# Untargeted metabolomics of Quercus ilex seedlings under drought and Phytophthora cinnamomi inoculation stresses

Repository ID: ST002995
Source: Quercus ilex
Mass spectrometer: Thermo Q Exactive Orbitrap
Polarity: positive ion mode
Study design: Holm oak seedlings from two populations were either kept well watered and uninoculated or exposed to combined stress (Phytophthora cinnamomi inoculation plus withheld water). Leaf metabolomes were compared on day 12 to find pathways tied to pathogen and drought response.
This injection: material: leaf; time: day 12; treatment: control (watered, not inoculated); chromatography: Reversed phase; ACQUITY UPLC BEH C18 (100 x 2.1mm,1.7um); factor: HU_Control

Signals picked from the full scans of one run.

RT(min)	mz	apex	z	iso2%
4.07	391.157	1.4e6	1	-
4.08	134.996	4.4e6	-	-
4.09	209.114	4.5e6	1	-
4.09	393.079	1.9e6	-	-
4.09	438.102	1.4e6	1	-
4.10	731.160	2.5e6	1	12
4.10	275.091	1.8e6	1	-
4.11	225.123	3.4e6	1	-
4.11	279.120	1.5e6	-	-
4.11	349.091	1.4e6	1	-
4.11	221.117	1.4e6	1	-
4.13	360.144	1.0e7	1	3
4.13	185.078	7.2e6	1	-
4.13	182.081	3.9e6	1	-
4.13	140.070	3.1e6	1	-
4.13	347.181	2.2e6	1	-
4.13	449.162	2.0e6	1	-
4.13	127.075	1.6e6	-	-
4.13	206.081	1.4e6	-	-
4.14	398.201	6.6e6	1	3
4.14	319.150	5.6e6	1	-
4.14	501.157	2.9e6	1	-
4.14	496.202	1.6e6	1	-
4.14	284.112	1.4e6	1	-
4.14	85.028	1.4e6	-	-
4.14	156.102	2.2e6	1	-
4.14	481.167	1.6e6	1	-
4.15	197.081	9.8e6	1	-
4.15	219.062	4.1e6	1	-
4.15	227.128	1.6e6	1	-
4.15	359.131	1.3e6	-	-
4.15	365.120	1.8e6	1	-
4.15	360.164	1.7e6	1	-
4.16	325.125	2.1e6	1	-
4.16	375.107	1.9e6	1	-
4.16	312.165	7.2e6	1	-
4.16	134.996	4.4e6	-	-
4.16	340.196	2.1e6	1	-
4.16	371.167	1.7e6	1	-
4.17	357.115	2.1e6	1	-
4.17	147.044	2.8e6	1	-
4.18	419.115	1.3e6	1	-
4.19	483.147	1.7e6	1	-
4.19	495.147	1.6e6	1	-
4.19	107.049	9.7e6	1	-
4.20	289.070	8.9e6	1	-
4.20	601.131	4.3e6	1	7
4.20	365.099	3.7e6	1	7
4.20	165.091	1.6e6	1	-
4.20	389.178	1.6e6	1	-
4.20	387.128	1.8e6	1	-
4.21	385.280	6.2e6	1	-
4.21	503.209	2.1e6	1	-
4.21	372.144	5.2e6	1	-
4.21	405.136	3.4e6	1	-
4.21	411.125	2.1e6	1	-
4.21	339.275	2.1e6	1	-
4.21	448.159	1.8e6	-	-
4.22	425.084	7.3e6	1	3
4.22	134.996	4.7e6	-	-
4.22	325.047	1.5e6	1	39
4.23	367.102	1.9e6	1	-
4.23	504.228	3.2e6	1	-
4.23	263.078	1.5e6	2	-
4.23	469.191	1.4e6	1	21
4.24	487.201	8.1e6	1	5
4.24	225.075	1.5e6	-	-
4.24	262.201	1.0e7	1	-
4.24	237.073	2.3e6	1	-
4.24	227.164	1.6e6	1	-
4.24	346.128	1.4e6	1	-
4.25	167.143	1.8e6	1	-
4.26	213.112	2.3e6	1	-
4.26	397.146	2.3e6	1	37
4.26	195.065	1.5e6	1	-
4.27	227.091	4.1e6	1	-
4.27	411.126	2.5e6	1	-
4.27	193.083	2.3e6	1	-
4.27	521.183	1.2e7	1	5
4.27	387.128	4.4e6	1	-
4.27	425.141	4.0e6	1	-
4.27	313.068	3.4e6	1	21
4.27	409.110	2.9e6	1	-
4.27	499.201	2.3e6	1	-
4.27	404.155	2.1e6	1	-
4.27	379.138	1.7e6	1	-
4.28	386.159	2.5e6	-	-
4.28	171.099	2.2e6	-	-
4.28	389.178	2.2e6	1	-
4.28	420.186	2.1e6	1	-
4.28	481.167	1.9e6	1	-
4.28	516.228	1.4e6	1	-
4.28	317.120	1.1e7	1	2
4.28	312.165	4.1e6	1	19
4.29	134.996	4.5e6	-	-
4.29	387.162	2.5e6	1	-
4.29	223.094	1.8e6	-	-
4.29	165.091	1.6e6	1	-
4.29	391.157	1.5e6	1	-
4.29	453.136	3.2e6	1	-
